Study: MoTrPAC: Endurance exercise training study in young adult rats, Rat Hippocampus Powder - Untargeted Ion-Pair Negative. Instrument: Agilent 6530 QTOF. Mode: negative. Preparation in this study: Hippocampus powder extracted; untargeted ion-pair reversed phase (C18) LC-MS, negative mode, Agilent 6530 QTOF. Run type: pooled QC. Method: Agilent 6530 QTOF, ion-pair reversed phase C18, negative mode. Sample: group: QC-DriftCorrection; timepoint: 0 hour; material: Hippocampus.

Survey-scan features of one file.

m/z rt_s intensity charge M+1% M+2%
84.991 677 1.5e3 - - -
1104.147 677 1.3e3 2 88 -
1131.104 677 1.3e3 - - -
377.191 677 1.2e3 - - -
1149.077 677 1.1e3 1 45 68
1115.640 677 1.0e3 - - -
226.995 678 2.4e3 - - -
838.129 678 2.3e3 1 37 -
535.084 678 1.5e3 - - -
1153.084 678 1.0e3 - - -
940.622 680 1.1e3 2 80 -
951.615 681 1.3e3 - - -
892.073 681 1.0e3 - - -
982.023 682 2.2e3 - - -
999.320 682 1.6e3 1 51 -
1015.004 682 1.5e3 1 23 -
1106.278 682 1.3e3 1 47 -
908.045 683 1.6e3 - - -
930.027 683 1.4e3 - - -
886.061 683 1.0e3 1 33 -
115.921 684 1.7e3 - - -
830.102 690 3.5e3 1 28 11
852.094 690 1.0e3 - - -
910.146 691 1.1e3 - - -
913.912 691 1.0e3 2 143 -
372.214 692 3.0e3 1 22 -
131.945 692 1.6e3 - - -
402.297 692 1.5e3 - - -
339.302 692 1.1e3 - - -
712.124 693 1.1e3 - - -
116.928 693 9.8e2 - - -
366.265 694 2.7e3 1 39 -
399.323 694 2.4e3 1 25 -
612.248 694 1.1e3 1 48 -
231.943 695 1.2e3 - - -
477.184 700 3.2e3 - - -
212.979 701 4.5e3 - - -
168.990 701 2.3e3 - - -
611.140 704 1.0e3 - - -
316.921 707 1.9e3 - - -
201.023 707 1.5e3 - - -
161.913 707 1.2e3 - - -
143.991 708 9.8e2 - - -
357.313 709 1.5e3 - - -
259.002 710 1.4e3 - - -
485.334 712 1.3e3 - - -
339.302 714 3.8e3 1 23 -
387.025 714 9.6e2 - - -
180.990 716 1.7e3 - - -
244.986 718 2.1e3 - - -
826.787 718 1.9e3 - - -
486.876 718 1.5e3 - - -
509.189 719 1.5e3 - - -
656.831 720 1.8e3 - - -
911.763 721 2.0e3 - - -
996.741 722 1.7e3 - - -
401.899 723 1.6e3 - - -
808.599 724 1.1e3 - - -
1166.696 726 1.4e3 - - -
432.271 728 2.5e3 1 36 -
1081.719 728 2.3e3 - - -
1141.342 729 3.2e3 1 68 48
1163.323 729 2.2e3 1 50 -
741.809 729 2.1e3 - - -
809.599 729 1.0e3 - - -
469.029 733 1.8e3 - - -
593.019 733 1.0e3 - - -
551.033 734 1.6e3 - - -
119.036 734 1.5e3 - - -
387.027 734 1.2e3 - - -
556.984 734 1.0e3 - - -
131.945 734 1.0e3 - - -
545.017 735 2.3e3 - - -
389.240 735 1.5e3 - - -
669.006 735 1.1e3 - - -
217.003 735 9.4e2 - - -
463.013 736 3.6e3 - - -
505.002 736 2.0e3 - - -
59.015 737 3.7e3 - - -
627.018 737 1.6e3 - - -
262.977 737 1.5e3 - - -
381.010 737 1.5e3 - - -
589.978 737 1.4e3 - - -
507.976 737 1.3e3 - - -
427.355 737 9.5e2 1 36 -
621.003 738 1.3e3 - - -
276.993 738 1.1e3 - - -
703.009 738 1.0e3 - - -
299.007 738 9.4e2 - - -
430.330 738 1.3e3 - - -
465.988 739 2.0e3 - - -
587.006 739 1.6e3 - - -
539.002 739 1.5e3 - - -
629.993 739 1.3e3 - - -
547.990 739 1.2e3 - - -
583.962 739 1.2e3 - - -
665.964 739 9.9e2 - - -
310.904 739 9.4e2 - - -
662.991 740 9.8e2 - - -
225.927 741 2.3e3 - - -
422.998 741 1.2e3 - - -
395.882 742 1.1e3 - - -
580.991 742 1.1e3 - - -
565.839 742 1.0e3 - - -
414.261 746 2.1e3 1 41 -
918.108 747 1.0e3 - - -
924.126 748 1.1e3 - - -
820.769 750 1.2e3 - - -
294.982 754 1.0e3 - - -
879.889 755 1.0e3 - - -
512.270 758 1.2e3 - - -
715.038 759 1.2e3 - - -
484.375 760 1.1e3 - - -
551.032 764 1.6e3 - - -
627.024 764 1.3e3 - - -
721.026 767 9.6e2 - - -
425.339 770 1.4e3 - - -
474.233 770 1.1e3 - - -
507.377 770 1.1e3 - - -
615.026 770 9.7e2 - - -
635.045 771 1.0e3 - - -
739.039 771 1.0e3 - - -
431.288 771 9.6e2 - - -
737.034 772 1.1e3 - - -
611.030 772 9.9e2 - - -
703.030 772 9.7e2 - - -
677.041 773 1.3e3 - - -
619.036 773 9.9e2 - - -
725.039 774 1.2e3 - - -
577.037 774 9.4e2 - - -
661.023 775 1.2e3 - - -
747.051 775 1.2e3 - - -
631.033 776 1.3e3 - - -
721.039 776 1.2e3 - - -
843.043 776 1.2e3 - - -
655.034 776 1.2e3 - - -
875.059 776 9.7e2 - - -
765.035 776 9.4e2 - - -
645.027 777 1.3e3 - - -
569.027 777 1.2e3 - - -
679.028 778 1.3e3 - - -
667.032 778 1.2e3 - - -
637.042 778 1.2e3 - - -
859.042 778 1.1e3 - - -
841.037 778 1.1e3 - - -
623.032 778 1.0e3 - - -
555.353 779 1.2e3 - - -
428.277 779 1.1e3 - - -
558.328 780 2.3e3 1 42 -
677.026 780 1.5e3 - - -
659.034 780 1.3e3 - - -
577.028 780 9.6e2 - - -
673.036 781 1.5e3 - - -
701.038 781 1.4e3 - - -
733.053 781 1.4e3 - - -
715.029 781 1.4e3 - - -
629.037 781 1.1e3 - - -
615.046 781 1.0e3 - - -
759.033 782 1.2e3 - - -
545.020 782 1.1e3 - - -
809.051 782 1.1e3 - - -
984.997 782 9.7e2 - - -
645.033 782 9.4e2 - - -
593.022 783 1.4e3 - - -
761.031 784 1.3e3 - - -
751.045 784 1.3e3 - - -
583.044 784 1.2e3 - - -
837.033 784 9.9e2 - - -
825.045 784 9.4e2 - - -
805.040 785 1.3e3 - - -
799.038 785 1.2e3 - - -
897.035 785 1.1e3 - - -
401.338 786 1.0e3 - - -
841.045 787 1.5e3 - - -
675.040 787 1.5e3 - - -
773.045 787 1.4e3 - - -
385.271 787 1.2e3 - - -
923.038 787 1.1e3 - - -
731.043 788 2.0e3 - - -
671.041 788 1.7e3 - - -
653.045 788 1.5e3 - - -
771.036 788 1.5e3 - - -
719.050 788 1.4e3 - - -
739.035 788 1.3e3 - - -
649.038 788 1.3e3 - - -
829.042 788 1.2e3 - - -
664.026 788 1.1e3 - - -
893.039 788 1.0e3 - - -
605.024 789 1.4e3 - - -
775.038 789 1.4e3 1 56 -
703.037 789 1.4e3 - - -
613.032 789 1.3e3 - - -
889.055 789 1.1e3 - - -
390.002 789 9.8e2 - - -
378.154 790 2.7e3 - - -
356.172 790 2.6e3 - - -
293.175 790 1.7e3 - - -
833.051 790 1.3e3 - - -
827.040 791 1.4e3 - - -
873.038 791 1.3e3 - - -
